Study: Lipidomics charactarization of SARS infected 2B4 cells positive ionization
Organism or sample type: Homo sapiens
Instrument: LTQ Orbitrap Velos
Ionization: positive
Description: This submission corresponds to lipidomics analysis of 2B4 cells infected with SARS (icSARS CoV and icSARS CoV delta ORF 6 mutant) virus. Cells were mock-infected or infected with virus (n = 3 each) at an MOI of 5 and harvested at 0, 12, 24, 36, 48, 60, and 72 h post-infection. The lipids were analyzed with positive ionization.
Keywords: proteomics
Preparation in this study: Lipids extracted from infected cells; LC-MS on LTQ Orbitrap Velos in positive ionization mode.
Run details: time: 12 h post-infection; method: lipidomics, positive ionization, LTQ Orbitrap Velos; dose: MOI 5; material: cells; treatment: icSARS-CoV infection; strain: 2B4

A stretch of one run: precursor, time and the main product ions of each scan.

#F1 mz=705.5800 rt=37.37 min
184.0438|100; 185.0181|34; 186.0143|14; 687.6707|21

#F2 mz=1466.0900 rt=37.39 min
706.5295|5; 732.5862|60; 733.5737|100; 734.5825|61; 746.5717|8; 747.6122|15; 748.5784|9; 760.6729|5; 917.7335|4; 1407.0542|7

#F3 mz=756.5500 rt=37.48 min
183.9872|100; 572.4933|3; 573.4836|5; 696.4820|17; 697.5037|34

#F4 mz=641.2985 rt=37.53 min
249.2215|3; 267.2312|63; 339.9801|20; 420.2474|4; 528.3227|4; 583.4017|7; 584.3528|49; 585.3477|27; 622.8428|4; 624.2079|100

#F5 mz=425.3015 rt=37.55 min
165.0431|3; 175.1032|7; 203.1111|36; 204.0965|4; 233.1421|6; 257.0911|26; 313.1433|19; 368.2198|4; 369.2416|100; 407.2852|4

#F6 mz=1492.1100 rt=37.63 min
732.6007|57; 733.5773|89; 734.5463|53; 746.6031|11; 747.6896|13; 758.6041|55; 759.6173|100; 760.6057|77; 773.6335|11; 1433.1283|15

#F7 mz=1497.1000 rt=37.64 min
732.5891|86; 733.5950|88; 746.5785|12; 747.5690|10; 764.5604|98; 765.5854|100; 778.6163|10; 779.5947|13; 791.6258|6; 1438.0193|9

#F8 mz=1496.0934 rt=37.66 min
732.5961|80; 746.5723|13; 764.5938|100; 778.5953|12; 790.6076|5; 915.6713|7; 947.6821|4; 1437.1724|6

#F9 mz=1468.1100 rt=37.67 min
732.6011|28; 733.6021|75; 734.6070|100; 735.6146|71; 736.5929|32; 748.6418|17; 764.5961|16; 765.6075|14; 947.6274|14; 948.6188|21

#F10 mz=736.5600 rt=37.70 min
124.9994|2; 184.0722|100; 185.0757|40; 186.0766|41; 187.0799|10

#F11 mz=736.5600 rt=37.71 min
184.0031|100; 185.0262|54; 186.0250|54; 186.9920|16; 187.9803|4; 595.5557|5; 677.5622|3

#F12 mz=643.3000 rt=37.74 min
249.2972|2; 267.2274|34; 268.2088|12; 269.2196|13; 339.9913|6; 340.9199|3; 341.9754|9; 626.2115|100
